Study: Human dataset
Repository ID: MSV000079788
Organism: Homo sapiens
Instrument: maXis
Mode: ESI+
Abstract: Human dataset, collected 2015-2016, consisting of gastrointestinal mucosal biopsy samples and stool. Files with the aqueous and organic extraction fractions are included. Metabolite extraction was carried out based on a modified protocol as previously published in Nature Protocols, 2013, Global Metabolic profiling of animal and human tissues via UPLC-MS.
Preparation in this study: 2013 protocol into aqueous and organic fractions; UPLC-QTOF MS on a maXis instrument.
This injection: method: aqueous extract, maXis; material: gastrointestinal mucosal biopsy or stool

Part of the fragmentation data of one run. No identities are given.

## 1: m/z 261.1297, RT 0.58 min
strong (>30%): 261.1287
medium (5-30%): 110.0708 129.1177 132.1010 135.0687 140.0835 154.9334 164.9781 169.9710 170.0539 172.9695 185.0770 186.1332 197.1266 198.9824 200.9303 223.1585 243.0103

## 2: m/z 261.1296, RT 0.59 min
strong (>30%): 261.1317
medium (5-30%): 86.0966 102.0516 109.0658 120.0808 130.0613 132.0999 135.0918 136.0940 138.9167 139.0878 142.9803 143.1301 158.0916 166.0855 178.9282 205.1506 213.0217

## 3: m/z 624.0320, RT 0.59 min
strong (>30%): 622.0285
medium (5-30%): 540.0042
weak (<5%): 289.9423 331.9522 393.9683 413.9745 415.9704 455.9849 475.9918 477.9874 541.0065 558.0135 624.0316

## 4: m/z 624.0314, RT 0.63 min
strong (>30%): 622.0287
medium (5-30%): 540.0038
weak (<5%): 331.9530 351.9572 393.9688 413.9737 415.9703 455.9854 475.9914 477.9881 541.0071 558.0145 624.0322

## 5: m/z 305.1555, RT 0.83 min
strong (>30%): 305.1550
medium (5-30%): 98.0239 110.0722 120.1539 129.1020 166.0759 173.1276 175.1189 180.0881 186.0889 188.0720 202.0449 216.0638 217.0781 223.0553 231.0365 254.1669 295.1523

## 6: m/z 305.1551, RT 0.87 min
strong (>30%): 305.1546
medium (5-30%): 126.0562 129.1057 158.0916 159.1126 162.0197 175.1195 177.0343 187.0293 187.1000 188.0702 205.0282 233.0550 235.1151 238.0810 245.1407 257.0079 269.1165

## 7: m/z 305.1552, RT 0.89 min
strong (>30%): 305.1554
medium (5-30%): 110.0718 113.0753 139.0543 145.0964 155.0943 175.1173 181.0597 188.0661 235.1142 245.1687
weak (<5%): 114.0922 148.0952 183.0760 208.8829 217.1128 237.1340 244.1645

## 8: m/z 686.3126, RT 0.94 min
strong (>30%): 244.1655 398.2375
medium (5-30%): 138.0909 189.1994 213.0867 263.1143 301.1849 315.1079 324.0411 341.1393 380.2239 399.2424 463.7688 602.0035 622.0241 623.0266 657.9926 686.3107

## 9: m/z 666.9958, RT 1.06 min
strong (>30%): 622.0237
medium (5-30%): 152.0570 158.0866 290.9339 359.2570 359.6565 385.9699 388.0699 393.9680 477.9897 525.4526 538.2284 540.0092 558.0057 558.2831 603.0187 623.0226 624.0365

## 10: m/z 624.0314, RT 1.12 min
strong (>30%): 622.0288
medium (5-30%): 540.0044
weak (<5%): 289.9419 331.9518 351.9595 393.9688 413.9745 415.9709 455.9857 475.9912 477.9867 541.0049 558.0140 624.0318

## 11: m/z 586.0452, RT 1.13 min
strong (>30%): 558.0156
medium (5-30%): 105.9844 110.0687 136.0628 166.9525 278.9016 283.2405 321.8478 341.1723 347.0166 363.8531 391.9759 396.9582 411.9768 442.9343 457.8590 475.9979 559.0181

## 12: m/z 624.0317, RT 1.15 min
strong (>30%): 622.0287
medium (5-30%): 477.9872 540.0044
weak (<5%): 331.9515 351.9596 393.9688 413.9753 415.9702 455.9842 475.9916 541.0062 558.0140 624.0309

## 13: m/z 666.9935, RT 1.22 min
strong (>30%): 622.0259
medium (5-30%): 413.9750 477.9833 540.0015 602.0198 623.0369
weak (<5%): 101.9914 136.0616 189.1119 267.2186 329.9504 393.9856 433.9747 455.9912 458.5270 496.0269 523.0815 624.0267

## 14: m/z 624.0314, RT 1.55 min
strong (>30%): 622.0287
medium (5-30%): 477.9883 540.0042
weak (<5%): 289.9416 331.9512 351.9584 393.9687 413.9742 415.9708 455.9853 475.9921 541.0063 558.0137 624.0308

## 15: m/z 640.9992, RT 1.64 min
strong (>30%): 602.0144
medium (5-30%): 105.9823 124.9974 141.1064 152.0521 154.8987 162.0904 166.0726 210.9853 232.0799 304.7291 309.9576 373.9513 458.1439 529.7307 541.0065 572.2718 582.0078

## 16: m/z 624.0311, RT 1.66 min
strong (>30%): 622.0284
medium (5-30%): 540.0039
weak (<5%): 289.9413 331.9521 351.9578 393.9686 413.9741 415.9700 455.9857 475.9920 477.9870 541.0067 558.0136 624.0293

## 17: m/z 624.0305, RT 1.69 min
strong (>30%): 622.0291
medium (5-30%): 540.0045
weak (<5%): 331.9525 351.9589 393.9682 413.9738 415.9704 455.9855 475.9915 477.9876 541.0057 558.0140 624.0306

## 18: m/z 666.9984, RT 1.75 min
strong (>30%): 622.0267
medium (5-30%): 325.3377 473.4807 477.9886 485.5946 501.8790 540.0037 542.2110 558.0118 602.0197 623.0300 624.0245
weak (<5%): 152.0554 234.1224 250.9794 327.1436 407.8196 458.9783

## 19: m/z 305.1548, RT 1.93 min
strong (>30%): 305.1556
medium (5-30%): 107.0841 110.0708 158.0541 171.8652 176.0945 195.1126 208.8570 210.1344 215.9076 223.1614 237.8786 244.8917 257.1799 258.8722 263.9468 279.2203 292.7461

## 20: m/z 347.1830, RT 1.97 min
strong (>30%): 82.0237 127.0884 130.1066 132.1050 136.0891 155.1140 160.0847 169.0890 170.0850 181.0028 189.0899 191.1153 200.0774 244.1674 246.1843 256.0017 273.0961 291.1430

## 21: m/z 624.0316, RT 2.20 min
strong (>30%): 622.0289
medium (5-30%): 477.9874 540.0040
weak (<5%): 331.9522 351.9583 393.9686 413.9753 415.9698 455.9850 475.9916 541.0051 558.0135 624.0316

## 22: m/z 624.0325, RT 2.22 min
strong (>30%): 622.0288
medium (5-30%): 540.0045
weak (<5%): 289.9419 331.9518 351.9583 393.9684 413.9752 415.9705 455.9849 475.9915 477.9873 541.0059 558.0141 624.0311

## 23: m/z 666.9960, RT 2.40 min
strong (>30%): 622.0267
medium (5-30%): 137.0464 152.0620 229.0947 309.1308 373.9586 420.1669 426.1901 449.4295 466.9289 520.0015 540.0096 542.0098 557.2548 558.0297 623.0280 624.0235 658.0842

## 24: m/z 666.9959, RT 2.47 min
strong (>30%): 622.0258
medium (5-30%): 102.0737 248.9679 254.0654 352.0297 466.7013 477.9970 481.5729 499.1483 519.9959 540.0034 558.0236 601.5338 602.0157 622.1163 623.0269 623.1259 651.8220

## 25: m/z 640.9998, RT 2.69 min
strong (>30%): 602.0225
medium (5-30%): 129.1037 136.0595 152.0621 186.0843 250.1234 265.1656 287.9905 327.1399 368.7110 457.7355 487.5894 491.1909 520.9921 574.3420 582.0118 597.7477 603.0164

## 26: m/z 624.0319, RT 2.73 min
strong (>30%): 622.0286
medium (5-30%): 540.0043
weak (<5%): 331.9529 351.9597 393.9688 413.9746 415.9705 455.9861 475.9912 477.9876 541.0057 558.0139 624.0324

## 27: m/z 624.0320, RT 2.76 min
strong (>30%): 622.0286
medium (5-30%): 477.9878 540.0040
weak (<5%): 269.9362 289.9431 331.9518 351.9582 393.9694 413.9750 415.9712 455.9867 457.9806 475.9919 541.0054 558.0138 624.0312

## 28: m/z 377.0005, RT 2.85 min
strong (>30%): 120.0817 165.0010 347.1635
medium (5-30%): 110.0731 115.9566 129.1007 130.0608 136.0802 152.0790 159.0628 173.0879 175.1161 227.1054 254.1573 274.1200 283.1355 297.1944 355.1862

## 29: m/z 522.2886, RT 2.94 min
strong (>30%): 129.1021 185.1631 201.1222 244.1236 284.1201 372.6953 412.2094
medium (5-30%): 110.0720 157.0956 169.0969 213.1598 226.1173 238.1155 283.1378 371.1540 387.1815 407.2280 451.2227

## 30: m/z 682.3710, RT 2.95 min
strong (>30%): 129.0991 141.1013 169.0979 195.0756 213.0831 240.1326 342.1278 408.2222 413.1637 622.0245
medium (5-30%): 102.0548 110.0677 156.0753 223.1032 241.1310 283.1792 343.1269 431.1712

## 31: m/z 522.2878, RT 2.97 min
strong (>30%): 102.0540 110.0722 129.1010 169.0982 185.1624 213.1588
medium (5-30%): 120.0792 136.0777 141.1013 157.0952 185.0914 201.1192 209.0912 212.1335 226.1166 284.1224 412.2217 513.2626

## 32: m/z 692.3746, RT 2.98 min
strong (>30%): 129.1015 169.0982 240.1321 241.0807 342.1271 477.9928 602.0180 622.0240
medium (5-30%): 130.0520 141.1027 212.1377 213.0854 223.1466 311.1685 312.1783 360.1328 519.9991 540.0059

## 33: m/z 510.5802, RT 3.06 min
strong (>30%): 102.0580 110.0714 129.1016 136.0745 173.0904 175.1172 181.1060 209.0998 238.1243 243.1314 248.1108 258.1081 266.1286 304.1615 337.1612 365.1956 417.2442 488.2839

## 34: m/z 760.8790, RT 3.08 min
strong (>30%): 169.0967 213.0861 240.1337 342.1288 413.1655 541.2971 612.3386
medium (5-30%): 110.0715 141.1020 241.0823 311.1701 343.1273 360.1402 382.2043 414.1671 431.1761 444.2412 550.2925

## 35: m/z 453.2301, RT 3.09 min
strong (>30%): 136.0753 435.2181 453.2287
medium (5-30%): 110.0715 120.0794 129.1028 141.0640 156.0766 159.0773 161.0967 185.1291 187.0736 195.0858 216.0952 216.1311 347.1759 436.2227 442.2772

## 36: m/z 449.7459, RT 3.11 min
strong (>30%): 129.1012 136.0757 161.0904 171.0750 173.1256 216.1323 310.1746
medium (5-30%): 116.0692 120.0791 129.0636 143.0816 182.0811 185.1623 189.0875 197.1287 198.1229 435.2195 444.2328

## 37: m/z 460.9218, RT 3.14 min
strong (>30%): 110.0695 167.0918 178.0597 195.0867
medium (5-30%): 101.0701 129.1009 130.0513 136.0776 145.0612 184.0904 187.1397 197.1281 201.1219 252.1049 258.1839 345.1631 357.1752 397.2276

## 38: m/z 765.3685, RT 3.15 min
strong (>30%): 110.0717 175.1164 181.1066 209.1030 337.1958 365.1893 408.2369 436.2251 695.9669 739.9615 765.3650
medium (5-30%): 176.1231 266.1217 337.1568 342.1272 677.9635 687.3345 745.3811

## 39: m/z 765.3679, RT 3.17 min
strong (>30%): 110.0709 175.1181 337.1976 365.1899 436.2272 765.3679
medium (5-30%): 157.0974 181.1059 192.0786 209.1013 238.1305 266.1233 287.1350 408.2359 488.2798 622.2876 651.8070 652.3082

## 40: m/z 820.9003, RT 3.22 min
strong (>30%): 342.1277 343.1296 360.1397 413.1652 472.2694 473.2835 605.8211 606.3201 640.3616
medium (5-30%): 259.0934 276.1558 284.1205 298.1381 316.1148 414.1667 431.1773 571.2780 741.4152

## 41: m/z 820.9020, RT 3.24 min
strong (>30%): 169.0956 241.0798 342.1294 343.1310 413.1645 472.2743
medium (5-30%): 213.0879 231.0959 259.0892 276.1508 298.1399 360.1392 431.1721 470.2237 605.8104 606.3114 640.3679 741.4020

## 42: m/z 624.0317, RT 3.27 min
strong (>30%): 622.0287
medium (5-30%): 540.0045
weak (<5%): 289.9420 331.9525 351.9573 393.9684 413.9742 415.9716 455.9860 475.9920 477.9881 541.0054 558.0158 624.0325

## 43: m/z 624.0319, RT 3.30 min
strong (>30%): 622.0286
medium (5-30%): 540.0038
weak (<5%): 331.9515 393.9691 413.9749 415.9716 455.9857 475.9911 477.9872 541.0055 558.0140 624.0317

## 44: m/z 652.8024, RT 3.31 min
strong (>30%): 129.1015 226.1176 244.1249 415.1572 652.8020
medium (5-30%): 130.0890 167.0863 173.1285 213.0835 215.1358 225.1616 231.0961 245.0739 258.1425 276.1542 347.1169 455.1921 544.2073

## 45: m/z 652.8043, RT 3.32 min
strong (>30%): 110.0714 129.1014
medium (5-30%): 120.0792 130.0885 147.1113 169.1248 201.0854 209.0900 213.0867 240.1348 244.1298 258.1417 276.1585 292.1336 391.1777 544.2063 602.0283 652.8038

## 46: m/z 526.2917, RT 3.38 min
strong (>30%): 110.0699 129.1015 187.1049 244.1634
medium (5-30%): 102.0545 136.0719 157.0629 158.0902 175.0833 197.1287 197.1627 215.0970 215.1333 216.1387 226.1539 252.1051 295.1126 391.7127

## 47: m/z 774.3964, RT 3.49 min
strong (>30%): 187.1076 258.1079 371.1876 404.2083 472.2357 657.3148 774.3978
medium (5-30%): 143.0781 158.0901 187.0698 214.0826 215.1388 216.0976 230.1122 287.1331 303.1641 427.2131 658.3147

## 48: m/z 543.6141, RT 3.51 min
strong (>30%): 129.1014 185.0911 201.1232 213.0859 226.1534 284.1227 471.3270 541.2808
medium (5-30%): 116.0689 127.0496 145.0582 161.0920 173.0539 189.0875 227.1553 246.1805 325.2206 523.2724

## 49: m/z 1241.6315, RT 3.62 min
strong (>30%): 129.1015 226.1179 244.1286 1241.6287
medium (5-30%): 130.0458 214.0864 227.0625 245.1358 285.0143 288.0385 355.1579 356.1675 373.1705 474.2141 491.2101 830.9091 1026.1606 1101.5670

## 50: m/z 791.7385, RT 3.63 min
strong (>30%): 129.1021 226.1178
medium (5-30%): 155.0819 183.1482 185.0922 211.1434 213.0853 216.1323 227.1167 240.1338 244.1281 257.1263 258.1063 313.1889 344.1233 355.1635 386.1977 415.1647

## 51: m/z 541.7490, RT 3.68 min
strong (>30%): 110.0710 181.1073 192.0767 209.1027 212.1012 238.1177 538.2239
medium (5-30%): 129.1015 132.1015 166.0600 167.0796 203.1368 209.1393 283.1361 308.1704 397.2075 423.1951 539.2299

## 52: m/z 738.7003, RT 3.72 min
strong (>30%): 110.0719 129.1021 166.0591 195.0854 237.1223 238.1232 265.1171 341.1874
medium (5-30%): 102.0557 120.0774 184.1042 213.0880 219.0789 231.0980 240.1328 295.1767 398.2133 530.2764

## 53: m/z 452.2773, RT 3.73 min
strong (>30%): 120.0815 129.1025 136.0745 147.1126 173.1273 201.1226 209.1624
medium (5-30%): 110.0725 128.1067 155.0792 167.0849 200.1060 200.1398 208.1849 212.1041 213.0855 216.1311 227.1781

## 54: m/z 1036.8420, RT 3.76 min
strong (>30%): 245.0757 316.1130 387.1494
medium (5-30%): 129.1030 155.0775 199.0669 227.0667 244.0939 258.1034 288.1176 298.1104 317.1151 339.1492 388.1537 486.2154 690.2920 702.3042 1036.8497

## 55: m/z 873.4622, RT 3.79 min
strong (>30%): 129.1026 286.1381 287.1328 357.1755 442.2628 553.2860 756.3841 873.4654
medium (5-30%): 216.0950 258.1089 371.1873 400.2217 404.2145 571.3019 685.3472 739.3644 757.3718 855.4407

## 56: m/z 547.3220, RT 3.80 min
strong (>30%): 120.0787 129.1005 133.0827 136.0730 177.1074 213.0799
medium (5-30%): 102.0530 106.0484 159.0737 172.1035 185.0874 197.1239 199.1044 207.1096 230.1133 240.1290 243.1335 244.1220

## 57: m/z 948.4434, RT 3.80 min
strong (>30%): 227.0625 316.1071 387.1434
medium (5-30%): 133.0587 143.1143 169.0930 187.0686 217.0760 245.0722 258.1025 288.1118 298.0969 301.1428 317.1116 388.1460 486.2107 700.3216
weak (<5%): 159.0752

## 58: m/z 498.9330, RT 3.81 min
strong (>30%): 110.0688 132.0995 166.0578 220.1040 237.1298 350.2118
medium (5-30%): 129.0990 145.0944 164.1141 199.1044 203.1354 209.1360 223.1513 238.1332 251.1459 352.1925 356.1372 451.2589

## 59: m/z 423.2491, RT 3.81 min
strong (>30%): 110.0694 129.0992 147.1094 156.0724 173.1252 185.1250 201.1189 272.1545
medium (5-30%): 142.0617 145.0569 157.1273 165.1239 169.1314 176.0777 187.1070 228.1784 238.1100 343.1876

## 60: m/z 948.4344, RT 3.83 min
strong (>30%): 316.1035 387.1376
medium (5-30%): 129.0980 187.0654 227.0579 245.0683 258.1001 286.0956 288.1096 301.1390 317.1044 388.1414 486.2044
weak (<5%): 133.0553 217.0746 228.0605 943.3926 948.4403

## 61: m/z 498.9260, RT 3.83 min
strong (>30%): 110.0677 129.0968 166.0553 220.1018 227.0955 237.1268
medium (5-30%): 132.0960 145.0938 183.1071 201.1173 209.1310 223.1460 238.1338 240.1246 251.1408 350.2029 356.1350 451.2448

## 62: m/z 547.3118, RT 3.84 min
strong (>30%): 101.0664 102.0518 110.0684 114.0528 120.0774 129.0605 129.0974 144.0629 159.0722 169.1281 171.0744 175.1134 187.0632 198.1158 201.1147 226.1110 229.1435 230.1476

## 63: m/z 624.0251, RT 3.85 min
strong (>30%): 622.0195
medium (5-30%): 539.9963
weak (<5%): 331.9467 351.9540 393.9633 413.9695 415.9644 455.9789 475.9841 477.9814 540.9974 558.0059 624.0214

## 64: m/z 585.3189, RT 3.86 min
strong (>30%): 102.0517 110.0681 129.0994 136.0724 159.0879 171.0728 171.1089 172.1082 183.1449 187.1402 200.1316 201.1188 216.0926 226.1134 230.0775 258.1411 558.0077 583.2799

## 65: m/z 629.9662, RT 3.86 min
strong (>30%): 110.0697 129.1006 148.0564 159.0887 237.1183
medium (5-30%): 120.0782 136.0717 153.0960 169.1327 173.0885 186.1172 201.1195 213.1153 228.1269 242.1828 261.1365 277.1643 611.3144

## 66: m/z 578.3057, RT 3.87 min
strong (>30%): 110.0696 120.0784 129.0992 133.0806 147.1071 159.0708 161.0875 171.0730 183.1452 201.1210 240.1276 270.1396 310.1730
medium (5-30%): 201.1400 215.1354 308.0931 490.2641 538.2545

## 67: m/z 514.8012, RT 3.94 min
strong (>30%): 120.0807 129.1017 157.0973 183.1480 185.0911 186.1234 233.1635 251.1177 258.1439
medium (5-30%): 121.0850 199.1081 203.1168 211.1401 212.1027 240.1318 358.2109 376.2198 473.2681

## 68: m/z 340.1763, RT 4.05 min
strong (>30%): 102.0638 120.0778 133.0826 182.9978 193.0938 207.0543 217.1189 219.1034 251.0793 252.0850 256.1072 268.0060 271.1259 272.1252 278.0966 278.1324 315.6613 340.1725

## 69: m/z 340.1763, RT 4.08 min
strong (>30%): 97.9689 105.0494 110.0722 114.0966 133.0551 138.0655 173.1267 183.0734 199.9486 205.0712 225.0366 225.0604 242.0728 248.0991 268.1004 281.0174 304.1124 319.1545

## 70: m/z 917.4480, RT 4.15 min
strong (>30%): 235.1160 237.1215 265.1168 711.8561 712.3616 917.4516
medium (5-30%): 120.0801 166.0583 207.1234 238.1269 246.1785 266.1198 412.1814 589.3265 663.3259 712.8560 785.3978 785.8880

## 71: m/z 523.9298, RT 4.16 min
strong (>30%): 110.0724 127.0853 129.1002 141.0993 186.1200
medium (5-30%): 136.0752 143.1199 155.0780 156.0725 157.1361 159.0891 173.0876 183.1489 187.1064 197.1274 201.1190 216.0921 283.1386

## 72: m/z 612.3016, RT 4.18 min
strong (>30%): 110.0707 235.1172 237.1219
medium (5-30%): 120.0792 129.1007 130.0856 136.0751 147.1101 166.0615 192.0999 207.1258 236.1197 238.1250 257.1387 265.1171 266.1214 497.2097 589.3297

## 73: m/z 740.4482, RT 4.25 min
strong (>30%): 133.0834 177.1074 723.4274
medium (5-30%): 102.0537 113.0693 120.0773 129.0990 131.0676 134.0863 136.0725 155.0795 175.0916 185.0931 221.1325 222.1422 265.1582 724.4197 740.4449

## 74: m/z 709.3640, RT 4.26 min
strong (>30%): 120.0780 129.0993 147.0743 157.0927 171.1086 185.0876 199.1021 248.1198 298.1687 345.1688 346.1719 417.2395 445.2353 459.2062
medium (5-30%): 183.1427 211.1385 280.1570 328.1582
